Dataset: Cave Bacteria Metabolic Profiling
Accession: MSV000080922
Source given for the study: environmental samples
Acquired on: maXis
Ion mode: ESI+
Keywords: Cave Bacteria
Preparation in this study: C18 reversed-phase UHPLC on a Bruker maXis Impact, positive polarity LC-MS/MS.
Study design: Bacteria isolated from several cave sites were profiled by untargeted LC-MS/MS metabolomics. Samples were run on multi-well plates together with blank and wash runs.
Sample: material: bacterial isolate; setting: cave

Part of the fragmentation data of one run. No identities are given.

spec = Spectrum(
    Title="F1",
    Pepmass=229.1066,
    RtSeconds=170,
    mz_values=[125.0744,126.0779,153.1057,181.1023,182.1046],
    intensity_values=[506,39,99,999,117]
)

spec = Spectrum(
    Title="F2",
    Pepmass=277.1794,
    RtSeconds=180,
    mz_values=[84.0479,86.1004,91.0579,98.0635,100.0833,103.0585,110.0750,115.0900,120.0853,121.0895,126.0612,129.1069,130.0546,136.0800,137.0758,147.0814,151.1300,165.1436,169.1390,183.1554,184.1563,194.1457,197.1355,211.1514,212.1540,227.1087,244.1354,264.2095],
    intensity_values=[165,218,65,163,67,221,152,163,999,66,58,110,302,84,79,109,58,56,350,357,84,54,77,490,79,255,129,104]
)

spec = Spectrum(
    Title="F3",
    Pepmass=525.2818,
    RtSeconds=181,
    mz_values=[84.0839,110.0743,129.1070,130.0549,136.0816,147.0811,155.0889,169.0657,169.1369,183.1199,183.1556,197.1339,198.1315,211.1512,213.1299,215.1463,217.1258,218.1273,226.1272,227.1127,229.1617,231.1064,235.1256,244.1365,245.1381,312.2048,314.1797,315.1832],
    intensity_values=[45,167,77,107,69,435,95,43,64,67,91,176,48,116,84,97,191,54,100,133,86,45,54,999,137,50,173,44]
)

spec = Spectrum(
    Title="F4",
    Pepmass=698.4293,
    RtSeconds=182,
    mz_values=[143.1223,171.1184,183.1553,184.1584,199.1143,211.1514,212.1541,215.1458,217.1257,218.1277,229.1629,268.1735,294.1897,300.1639,312.2014,313.2037,314.1816,318.1758,319.1777,365.2290,381.2607,383.2407,454.3152,482.3121,483.3147,510.3063,528.3190,529.3204],
    intensity_values=[79,120,440,41,96,487,71,84,659,60,78,234,180,60,999,163,45,400,62,57,66,135,56,249,64,48,488,152]
)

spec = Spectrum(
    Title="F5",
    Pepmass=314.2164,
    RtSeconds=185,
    mz_values=[84.0469,84.0823,86.0998,98.1000,99.0968,102.0590,110.0757,112.0914,112.1155,113.1186,118.0908,124.0797,127.0907,129.1065,141.1078,141.1435,152.0768,155.0873,155.1228,156.1275,169.1021,169.1395,186.1286,187.1313,197.1353,201.1295,202.1339,272.1411],
    intensity_values=[85,66,136,198,46,72,139,69,429,64,68,58,259,86,128,104,67,91,999,121,93,130,148,49,196,589,50,134]
)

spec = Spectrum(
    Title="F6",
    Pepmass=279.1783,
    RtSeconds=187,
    mz_values=[84.0477,84.0843,86.0999,103.0575,110.0750,111.0702,120.0840,121.0902,129.1056,130.0699,132.0839,141.1066,144.0872,146.0646,149.0262,149.0661,159.0978,166.0905,167.0888,169.1030,170.0652,180.1201,183.1561,188.0728,193.1394,205.0971,211.1456,217.1371],
    intensity_values=[102,196,640,167,311,77,999,161,230,238,129,182,200,120,104,106,114,263,74,75,85,83,77,83,75,73,75,129]
)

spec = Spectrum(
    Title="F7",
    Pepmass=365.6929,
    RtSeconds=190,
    mz_values=[86.0980,91.0577,110.0743,115.0892,116.0769,120.0841,129.1055,130.0646,132.0833,136.0800,144.0847,146.0646,147.1184,155.0864,156.0817,159.0973,167.0849,169.0993,176.1150,185.1002,188.0760,211.1134,217.1374,222.1672,226.1609,241.1368,244.1737,276.1772],
    intensity_values=[246,170,999,158,195,585,428,168,145,827,173,312,200,296,192,278,313,246,187,179,569,163,146,181,150,173,353,183]
)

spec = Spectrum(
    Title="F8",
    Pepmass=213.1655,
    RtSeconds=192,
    mz_values=[86.1002,94.0672,98.0630,99.0665,110.0652,112.0296,114.0942,115.0973,122.0865,126.0804,127.0894,137.0743,138.1318,139.1347,153.0712,154.0779,155.0806,155.1580,166.1266,183.1539,184.1568,194.1248,195.0581,195.0963,195.1246,196.0952,209.1323,211.1498],
    intensity_values=[39,38,554,47,135,43,499,79,59,39,70,39,919,135,136,658,81,123,95,320,82,92,42,134,58,43,79,999]
)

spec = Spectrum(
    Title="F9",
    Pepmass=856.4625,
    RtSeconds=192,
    mz_values=[155.0860,186.1289,214.1243,247.1345,256.1362,284.1323,285.1347,369.2227,370.2238,397.2186,398.2208,468.2923,496.2888,497.2477,497.2909,610.3331,611.3350,625.3347,643.3467,644.3487,645.3499,709.4041,710.4071,856.4633],
    intensity_values=[64,112,61,32,42,576,63,181,34,491,88,64,237,62,64,113,33,34,999,279,67,75,30,272]
)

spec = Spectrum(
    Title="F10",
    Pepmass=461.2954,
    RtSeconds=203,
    mz_values=[86.0991,98.0625,110.0732,116.0721,120.0822,126.0576,129.1056,157.1005,166.0898,167.1207,169.1372,170.1400,173.1321,178.1376,183.1539,195.1182,197.1319,217.1375,223.1590,224.1622,229.1592,230.1617,251.1556,263.1439,264.1458,348.1971,360.1978,361.2003],
    intensity_values=[46,104,350,48,52,128,98,120,59,51,214,48,51,119,130,77,205,80,238,56,303,84,158,999,186,48,712,213]
)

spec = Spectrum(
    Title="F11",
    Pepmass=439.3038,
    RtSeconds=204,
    mz_values=[86.0997,98.0635,126.0590,183.1549,195.1186,211.1502,229.1620,230.1644,326.2168,327.2198],
    intensity_values=[46,72,81,158,43,132,999,105,692,95]
)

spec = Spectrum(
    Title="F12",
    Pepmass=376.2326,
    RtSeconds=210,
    mz_values=[86.0993,103.0582,110.0747,116.0756,120.0845,121.0882,130.0530,136.0802,147.0802,169.1376,171.1543,183.1559,185.1712,188.0767,197.1345,199.1512,211.1502,214.1325,217.1383,227.1089,229.1611,230.1647,244.1360,245.1351,376.2322],
    intensity_values=[45,64,81,49,680,54,42,33,47,31,65,135,49,39,36,47,50,31,113,31,999,112,57,64,31]
)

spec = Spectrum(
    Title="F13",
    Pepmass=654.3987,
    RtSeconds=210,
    mz_values=[126.0597,147.0809,183.1543,195.1193,200.1440,211.1498,212.1085,215.1455,216.1042,217.1351,226.1252,228.1408,229.1617,244.1363,245.1339,308.2051,312.1965,314.1786,325.1969,326.2151,328.2315,330.2104,343.2061,357.2230,427.2657,428.2685,556.2876,652.4166],
    intensity_values=[73,79,282,73,124,414,92,89,145,147,116,110,303,189,83,120,79,75,77,462,86,184,124,116,999,332,88,153]
)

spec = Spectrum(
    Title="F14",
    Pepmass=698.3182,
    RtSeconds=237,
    mz_values=[110.0714,116.0694,167.0820,169.1336,171.0753,183.1481,185.0919,189.0847,195.1116,197.1277,211.1424,212.1033,213.1204,215.1360,217.0805,217.1309,226.1155,229.1537,230.1101,230.1553,244.1284,263.1425,278.1465,288.1187,428.2086,440.2482,462.2270,575.3094],
    intensity_values=[95,96,98,95,97,253,141,201,106,179,159,178,119,102,663,171,123,999,137,155,157,147,97,219,204,127,128,111]
)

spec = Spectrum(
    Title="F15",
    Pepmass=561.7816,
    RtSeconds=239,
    mz_values=[110.0718,120.0799,129.1017,136.0752,137.0802,155.0814,173.1282,183.1497,211.1421,213.0865,215.1368,217.1336,218.1364,226.1181,229.1543,230.1118,235.1441,236.1473,244.1273,245.1253,263.1382,264.1383,359.2001,360.1927,361.1944,430.7184,519.2524,527.2915],
    intensity_values=[148,174,60,999,116,126,74,150,103,117,106,498,86,102,111,128,408,76,135,123,196,151,65,92,75,111,69,88]
)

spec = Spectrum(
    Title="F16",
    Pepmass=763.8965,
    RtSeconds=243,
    mz_values=[130.0506,147.0763,155.0829,183.1482,211.1431,213.0857,217.1332,227.1032,229.1530,230.1127,235.1415,244.1286,245.1304,252.1327,263.1386,300.1166,326.2053,337.2218,357.2118,360.1888,365.2163,366.2191,413.2010,498.3250,538.3596,609.3357,656.3231,657.3200],
    intensity_values=[45,192,56,122,67,37,142,61,73,64,68,999,207,35,83,48,75,143,35,70,154,35,47,40,47,67,106,38]
)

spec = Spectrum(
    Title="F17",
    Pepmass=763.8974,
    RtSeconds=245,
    mz_values=[130.0501,136.0762,147.0771,155.0812,183.1507,211.1445,217.1329,227.1041,229.1546,230.1125,235.1445,244.1293,245.1289,246.1325,252.1329,263.1389,300.1181,326.2057,337.2225,360.1900,365.2181,413.2013,538.3591,577.2971,609.3413,656.3254,657.3248,658.3278],
    intensity_values=[47,48,200,48,85,63,88,72,68,85,72,999,126,37,36,85,42,91,173,53,132,58,49,31,63,134,57,33]
)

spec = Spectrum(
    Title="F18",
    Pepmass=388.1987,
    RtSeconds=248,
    mz_values=[98.0592,120.0815,129.1045,136.0761,171.1511,177.1018,181.0275,205.1324,217.1345,235.1091,237.0518,265.0487,273.0871,282.0746,297.1413,300.1053,318.1075,320.1446,345.6638,348.0847,359.6653,361.6661,362.1657,368.6684,369.1680,369.6796,375.6606,386.1721],
    intensity_values=[269,393,236,244,453,410,248,914,304,345,248,394,230,425,999,594,332,238,400,317,254,354,377,392,444,250,274,304]
)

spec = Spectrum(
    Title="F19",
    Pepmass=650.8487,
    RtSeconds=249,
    mz_values=[120.0806,133.0605,136.0763,155.0816,173.1282,183.1490,199.1071,201.1227,211.1454,213.0870,217.1337,229.1542,230.1137,231.1154,244.1299,245.1266,252.1332,266.1239,300.1914,301.1960,337.2228,344.1782,365.2184,428.2127,581.3427,583.3221,594.3223,609.3344],
    intensity_values=[71,90,136,145,285,241,78,343,82,139,132,141,999,108,118,97,182,92,225,78,298,76,215,68,65,91,93,75]
)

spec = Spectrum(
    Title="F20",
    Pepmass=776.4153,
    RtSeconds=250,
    mz_values=[120.0814,169.1320,197.1263,199.1056,217.1314,227.1008,229.1522,230.1109,244.1273,245.1111,246.1148,296.1931,326.2050,331.1571,342.1790,355.1581,395.2586,397.2394,455.2600,496.3049,583.3167,584.3172,608.3317,626.3438,707.3969,708.3949,725.4101,726.4148],
    intensity_values=[64,98,131,46,64,54,67,245,45,999,172,160,50,141,79,92,68,51,112,63,313,102,55,56,92,67,204,89]
)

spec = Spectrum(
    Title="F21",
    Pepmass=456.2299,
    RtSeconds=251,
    mz_values=[91.0535,110.0716,116.0682,119.0488,120.0785,129.1020,134.0701,136.0746,137.0764,183.0864,183.1449,196.0797,227.0994,229.0954,229.1511,235.1416,236.1468,245.1223,251.1452,263.1337,292.1247,383.2230,393.1842,405.2096,421.1694,430.2428,439.1894,440.1944],
    intensity_values=[59,150,53,87,58,71,44,999,87,43,63,44,58,59,113,171,57,76,49,47,100,59,46,94,46,45,201,57]
)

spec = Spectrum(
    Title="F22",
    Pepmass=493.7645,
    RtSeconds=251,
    mz_values=[110.0704,116.0703,120.0801,127.0852,136.0747,137.0783,155.0808,169.1327,171.1452,183.1472,199.1410,217.1313,218.1339,229.1517,233.1277,235.1417,240.1679,245.1263,246.1302,252.1313,254.1468,263.1368,302.1476,337.2208,338.2237,365.2154,399.1967,400.2008],
    intensity_values=[231,999,215,139,878,140,941,131,186,580,134,905,171,401,139,401,220,637,140,424,166,121,131,449,147,432,305,123]
)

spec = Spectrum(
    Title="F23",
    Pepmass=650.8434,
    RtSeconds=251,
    mz_values=[110.0700,116.0678,120.0803,136.0738,147.0715,155.0809,173.1264,183.1470,197.1254,199.1041,201.1204,211.1438,212.1412,213.0879,215.1366,217.1323,226.1177,227.0996,229.1524,230.1102,244.1276,245.1204,310.2086,331.1589,337.2184,365.2135,376.2180,468.2348],
    intensity_values=[280,296,300,303,244,319,401,999,303,277,387,521,196,349,270,245,213,193,931,764,294,531,270,303,377,267,259,200]
)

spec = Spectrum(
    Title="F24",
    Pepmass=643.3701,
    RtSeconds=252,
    mz_values=[120.0791,127.0850,155.0800,183.1469,184.1494,197.1253,211.1417,212.0998,212.1441,217.1299,229.1509,244.1255,245.1180,245.1827,274.1501,284.1335,302.1441,342.1733,342.2335,343.2367,371.2020,399.1963,462.2258,484.2790,489.2972,512.2809,532.2299,643.3655],
    intensity_values=[205,275,662,999,115,82,661,99,125,205,268,129,143,202,107,219,150,101,586,208,99,105,97,80,88,85,243,168]
)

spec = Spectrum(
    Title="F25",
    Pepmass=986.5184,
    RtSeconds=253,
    mz_values=[183.1470,211.1428,217.1316,229.1530,245.1234,252.1304,263.1351,326.2030,337.2174,360.1854,365.2132,366.2169,383.2214,399.1962,480.2737,481.2767,482.2815,507.2518,609.3286,610.3346,627.3392,661.3309,724.3898,725.3959,726.4019,871.4555,872.4548,986.5186],
    intensity_values=[53,39,66,98,102,56,78,65,250,108,422,74,96,54,999,249,64,44,102,44,67,42,238,129,41,83,57,547]
)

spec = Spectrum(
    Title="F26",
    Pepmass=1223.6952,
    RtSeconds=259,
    mz_values=[212.1358,230.1139,342.1794,344.1799,395.2586,455.2647,456.2710,472.2369,472.2896,583.3201,584.3239,585.3191,639.3779,682.3898,752.4605,753.4680,781.4560,827.4201,880.5236,881.5262,882.5302,926.4933,927.4963,928.4980,1025.5587,1026.5587,1221.6787,1223.6947],
    intensity_values=[73,93,201,177,89,240,67,161,79,572,215,117,80,123,220,108,101,123,676,282,96,999,415,134,146,78,91,856]
)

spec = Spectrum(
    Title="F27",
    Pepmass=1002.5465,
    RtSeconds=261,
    mz_values=[136.0736,155.0788,213.1558,217.1298,229.1506,230.1530,233.1240,244.1260,245.1250,261.1195,286.1713,360.1802,376.2143,383.2215,384.2257,385.2257,399.1934,408.1821,473.2667,530.2864,592.3300,620.3284,621.3382,627.3372,628.3409,790.3967,791.3997,1002.5447],
    intensity_values=[143,62,59,143,379,60,57,68,88,77,177,62,87,999,204,63,93,78,59,63,63,96,64,501,235,197,77,439]
)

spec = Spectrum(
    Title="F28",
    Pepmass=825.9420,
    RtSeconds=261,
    mz_values=[169.1315,197.1249,199.1048,227.0987,229.1139,230.1095,244.1227,245.1203,296.1903,298.1701,326.1637,331.1549,342.1739,344.1750,345.1773,395.2570,397.2348,455.2558,496.3022,583.3112,584.3149,608.3276,626.3369,627.3375,707.3931,708.3901,725.4052,726.4085],
    intensity_values=[98,195,230,448,211,368,122,81,222,95,80,234,129,999,185,136,106,155,120,433,131,88,167,96,218,110,332,116]
)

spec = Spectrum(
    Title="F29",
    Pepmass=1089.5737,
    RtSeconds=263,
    mz_values=[201.1201,204.0836,229.1505,233.1263,261.1206,286.1711,300.1867,344.1742,376.1810,377.1825,383.2208,384.2227,399.1960,408.1834,453.2005,454.1847,463.2443,560.2944,600.2656,601.2608,627.3370,628.3412,629.3425,707.3610,708.3650,790.3954,791.4007,1089.5763],
    intensity_values=[64,77,190,76,153,101,320,101,171,72,999,129,84,128,103,73,153,68,91,140,464,221,68,101,77,153,68,340]
)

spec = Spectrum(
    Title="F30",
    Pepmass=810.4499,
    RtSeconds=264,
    mz_values=[86.0956,126.0521,169.1309,183.1479,195.1077,197.1273,200.1362,211.1406,215.1337,229.1503,230.1104,263.1344,264.1367,308.1899,326.1983,341.1718,360.1852,361.1885,362.1920,391.2263,459.2501,537.2903,620.3270,638.3342],
    intensity_values=[43,38,66,36,47,55,75,30,39,50,33,410,86,47,32,34,999,251,57,48,41,46,48,120]
)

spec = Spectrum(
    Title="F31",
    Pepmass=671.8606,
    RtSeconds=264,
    mz_values=[110.0696,126.0520,136.0709,169.1308,170.1319,183.1471,185.1638,197.1249,198.1287,199.1031,211.1428,215.1311,227.1001,229.1130,229.1509,244.1242,245.1243,263.1327,296.1906,297.1990,341.1720,342.1763,344.1741,363.1642,367.2589,395.2602,583.3090,671.8641],
    intensity_values=[85,75,80,616,153,76,117,999,83,73,100,76,100,75,108,240,88,90,646,85,144,86,159,67,72,176,76,81]
)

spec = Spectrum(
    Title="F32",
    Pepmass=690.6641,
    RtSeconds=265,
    mz_values=[110.0693,115.0837,120.0790,169.1306,173.1263,183.1487,195.1103,212.1383,215.1317,217.0788,226.1142,229.1507,235.1142,263.1329,269.1013,278.1470,296.1573,323.1633,331.1564,360.1853,363.1721,395.2200,397.1573,428.2072,429.2094,485.7315,673.3210,682.8355],
    intensity_values=[172,184,528,308,188,245,350,178,181,318,387,272,255,178,519,194,197,302,481,281,222,216,212,999,223,176,291,231]
)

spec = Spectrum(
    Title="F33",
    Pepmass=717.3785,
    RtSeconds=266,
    mz_values=[120.0800,169.1320,197.1262,217.1305,245.1108,246.1149,268.1982,292.1259,296.1917,310.1360,342.1770,355.1565,358.2068,381.2080,409.2028,410.2057,427.2650,455.2597,456.2617,472.2838,480.2741,486.2635,508.2705,509.2717,555.3213,583.3149,584.3179,607.3394],
    intensity_values=[64,342,110,60,999,109,69,113,72,196,203,80,56,316,492,138,86,172,56,82,102,64,277,113,77,329,141,65]
)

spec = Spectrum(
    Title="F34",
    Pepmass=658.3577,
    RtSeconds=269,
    mz_values=[110.0678,120.0781,126.0525,169.1317,183.1437,195.1069,197.1234,199.1036,211.1386,217.1279,227.0997,229.1464,230.1036,244.1214,245.1080,246.1092,278.1414,296.1883,308.1854,341.1748,342.1694,344.1723,427.2609,455.2534,487.2639,583.3082,584.3067,638.3309],
    intensity_values=[110,300,175,107,204,168,194,191,153,266,243,165,121,262,999,206,126,168,162,134,267,108,128,285,106,296,140,130]
)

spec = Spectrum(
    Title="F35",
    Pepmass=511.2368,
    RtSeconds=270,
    mz_values=[129.0976,130.0615,227.1101,228.1132,229.1158,229.1456,230.1489,255.1035,256.1070,283.0976,284.1016],
    intensity_values=[31,133,999,172,31,132,32,941,199,245,54]
)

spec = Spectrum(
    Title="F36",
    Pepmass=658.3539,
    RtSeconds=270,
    mz_values=[84.0800,120.0757,126.0518,129.0970,169.1282,183.1428,195.1064,197.1216,211.1373,215.1301,217.1245,227.0935,229.1458,244.1205,245.1071,278.1394,296.1864,308.1844,341.1688,342.1680,355.1533,365.2032,427.2462,455.2486,472.2718,583.3005,584.3013,638.3257],
    intensity_values=[149,380,224,181,174,292,265,197,296,149,304,218,224,290,999,157,182,163,516,447,150,168,150,365,204,334,176,159]
)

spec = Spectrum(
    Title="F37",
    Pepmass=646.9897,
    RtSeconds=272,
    mz_values=[110.0708,120.0800,155.0891,173.1277,195.1105,211.1417,212.1357,215.1343,217.1264,226.1178,235.1174,266.1218,278.1466,296.1562,314.1294,315.1483,326.2003,331.1568,363.1729,363.6781,395.2224,419.7167,428.2086,468.2447,468.7352,526.2612,616.8224,628.2985],
    intensity_values=[388,413,237,190,366,278,256,233,189,418,237,372,241,357,253,209,180,368,352,177,300,260,999,233,180,199,188,256]
)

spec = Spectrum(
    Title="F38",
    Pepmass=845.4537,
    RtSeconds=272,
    mz_values=[169.1311,173.1286,201.1231,209.1243,211.1407,215.1374,226.1164,229.1508,230.1089,243.1357,245.1119,296.1910,340.1564,342.1796,425.2422,429.2145,453.2403,454.2413,455.2542,583.3109,584.3189,620.3244,638.3439,653.3552,771.4048,827.4248,828.4367,843.3904],
    intensity_values=[51,68,73,49,71,84,128,111,107,86,590,59,190,53,70,46,162,50,66,117,52,53,102,98,47,46,50,999]
)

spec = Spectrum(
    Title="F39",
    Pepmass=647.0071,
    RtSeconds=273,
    mz_values=[86.0993,101.0744,104.0552,110.0741,120.0823,155.0959,183.1536,217.0845,226.1231,229.1572,235.1234,244.1345,245.1257,266.1295,296.1677,314.6575,323.1788,331.1675,363.1833,377.2223,395.2331,419.7256,420.2251,428.2217,429.2205,500.2401,617.3407,628.3015],
    intensity_values=[304,287,364,300,557,500,340,332,466,372,742,313,294,451,296,452,450,605,705,329,387,351,288,999,314,370,296,310]
)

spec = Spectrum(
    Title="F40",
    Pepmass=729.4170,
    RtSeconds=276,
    mz_values=[120.0810,155.1186,169.1339,183.1153,195.1141,197.1292,199.1089,200.1402,201.1421,211.1425,217.1353,227.1041,228.1353,229.1188,245.1280,308.1973,326.1735,342.1826,344.1826,409.2474,455.2681,472.2936,486.2711,537.3054,583.3239,584.3303,620.3401,638.3519],
    intensity_values=[169,265,169,278,166,165,444,999,177,220,278,591,375,232,296,165,177,419,919,208,321,205,179,191,560,205,256,381]
)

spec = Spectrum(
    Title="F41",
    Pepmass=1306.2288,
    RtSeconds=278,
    mz_values=[199.1091,226.1171,227.1033,229.1160,247.1291,340.1613,342.1813,344.1807,345.1828,346.1833,453.2444,454.2291,455.2654,472.2380,473.2438,555.3327,583.3217,584.3251,635.3475,638.3456,639.3643,653.3593,654.3624,926.4959,927.4957,928.5001,1032.6064,1033.6138],
    intensity_values=[93,113,186,145,61,196,99,999,176,66,157,102,146,154,60,79,300,157,75,59,64,318,100,615,289,115,149,76]
)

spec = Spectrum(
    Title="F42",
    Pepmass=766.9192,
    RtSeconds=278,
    mz_values=[169.1343,181.0977,195.1131,197.1258,199.1086,212.1048,227.1026,228.1048,229.1555,230.1117,244.1279,245.1223,261.1607,296.2096,326.2065,342.1802,344.1782,358.2104,381.2134,409.2065,410.2155,455.2665,480.2871,508.2746,509.2812,583.3214,585.3223,607.3322],
    intensity_values=[816,258,320,228,315,238,516,315,510,302,386,373,224,228,226,459,999,254,464,990,427,304,261,754,302,848,235,338]
)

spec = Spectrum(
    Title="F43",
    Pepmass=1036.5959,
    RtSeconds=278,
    mz_values=[183.1465,199.1081,227.1020,229.1180,244.1281,323.1716,326.1654,331.1601,344.1805,345.1816,409.2518,427.2757,428.2121,429.2127,454.2329,455.2650,472.2321,472.2869,537.3031,554.3347,576.3154,583.3208,584.3250,585.3275,638.3447,751.4308,926.4991,927.4926],
    intensity_values=[49,119,307,76,48,43,81,62,999,126,50,80,250,65,78,71,59,49,43,47,47,227,97,43,47,54,227,97]
)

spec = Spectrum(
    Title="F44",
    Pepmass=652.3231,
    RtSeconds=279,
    mz_values=[101.0717,110.0712,116.0705,120.0803,155.0943,167.1193,183.1473,195.1116,198.1225,211.1456,212.1377,226.1207,229.1544,244.1297,259.1334,266.1232,278.1482,296.1581,315.1501,323.1659,331.1598,339.2045,363.1729,363.6768,428.2130,545.3094,558.7963,628.2935],
    intensity_values=[589,525,439,687,579,453,515,521,361,363,431,646,373,542,451,720,999,615,384,576,548,341,761,398,712,357,357,455]
)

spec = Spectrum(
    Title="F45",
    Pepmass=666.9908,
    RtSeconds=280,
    mz_values=[120.0814,130.0475,147.0740,148.0614,166.0605,183.1474,195.1151,201.1172,211.1423,213.0865,226.1158,229.1526,230.1118,244.1278,245.1284,266.1201,269.1032,278.1471,285.1015,296.1605,341.1792,342.1842,363.1725,367.2314,388.1744,395.2295,493.2401,588.2756],
    intensity_values=[249,139,217,135,124,221,212,136,194,140,156,141,111,914,151,158,161,324,176,123,999,159,143,142,154,203,222,111]
)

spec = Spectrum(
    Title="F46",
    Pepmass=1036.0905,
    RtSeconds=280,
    mz_values=[126.0548,199.1072,226.1145,227.1023,229.1188,229.1546,230.1092,247.1287,314.1771,326.1677,326.2026,331.1642,342.1835,344.1790,345.1810,360.1917,383.2300,428.2126,429.2107,454.2175,455.2542,472.2348,583.3188,584.3210,638.3546,926.4892,927.4941,1032.6031],
    intensity_values=[74,93,75,306,99,73,92,70,76,109,109,75,131,999,244,67,87,295,75,155,73,67,287,79,91,375,153,89]
)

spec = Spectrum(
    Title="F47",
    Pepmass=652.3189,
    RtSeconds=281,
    mz_values=[110.0711,120.0796,126.0509,155.0901,183.1504,197.1263,207.1216,211.1405,215.1332,217.0796,226.1169,229.1500,235.1138,244.1265,266.1224,267.1219,278.1479,296.1539,315.1479,323.1677,331.1568,363.1725,419.7123,420.2153,428.2090,542.2578,558.7738,628.2886],
    intensity_values=[223,529,196,311,185,186,259,195,185,186,439,291,402,370,264,232,450,191,253,315,401,359,250,335,999,230,189,188]
)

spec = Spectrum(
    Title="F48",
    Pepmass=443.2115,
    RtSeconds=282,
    mz_values=[84.0812,110.0700,116.0671,120.0794,129.1010,130.0753,132.0702,156.0746,157.1076,183.1135,191.1363,197.0925,213.0835,217.1309,249.1308,261.1092,266.1160,266.1574,269.1282,274.1440,284.1202,310.1119,311.6846,329.0815,363.2199,368.2025,400.2190,401.2212],
    intensity_values=[173,999,223,337,436,171,164,173,223,194,244,160,160,257,183,171,196,308,278,186,177,181,160,160,164,171,198,173]
)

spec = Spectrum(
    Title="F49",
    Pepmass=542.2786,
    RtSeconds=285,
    mz_values=[84.0820,98.0632,115.0852,116.0730,120.0554,120.0819,136.0751,155.0829,157.1341,183.1519,187.1089,188.1181,211.1430,213.0867,216.1410,217.1368,218.0946,229.1519,233.1385,235.1238,240.1761,245.1286,261.1278,284.1584,312.1574,314.6611,337.2220,365.1630],
    intensity_values=[298,458,334,379,343,341,999,355,343,811,551,367,350,513,329,460,315,441,448,422,308,393,303,336,441,308,467,324]
)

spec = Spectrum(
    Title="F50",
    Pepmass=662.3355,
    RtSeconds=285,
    mz_values=[116.0708,120.0817,129.1029,147.0773,155.0913,183.1498,195.1135,199.1090,221.1024,229.1542,235.1196,244.1289,245.1337,266.1214,269.1074,278.1505,296.1624,297.1592,298.1738,341.1830,342.1837,363.1749,380.1649,395.2306,397.1645,428.6912,573.3111,631.2797],
    intensity_values=[113,316,108,398,110,190,154,135,121,158,122,967,224,158,313,150,194,110,100,999,276,123,150,398,175,110,103,109]
)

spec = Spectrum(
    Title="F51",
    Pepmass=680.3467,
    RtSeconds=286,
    mz_values=[110.0713,116.0738,120.0835,155.0910,166.0622,183.0948,183.1507,205.1181,211.1452,213.1327,230.1562,244.1311,260.0681,270.1830,278.1517,296.1636,315.1587,323.1759,326.2091,327.1473,327.2093,328.1477,341.1817,355.1399,363.1865,461.2298,497.8108,528.2839],
    intensity_values=[137,132,106,104,105,104,260,109,262,124,195,145,158,105,106,137,127,174,306,999,124,338,124,302,114,111,109,105]
)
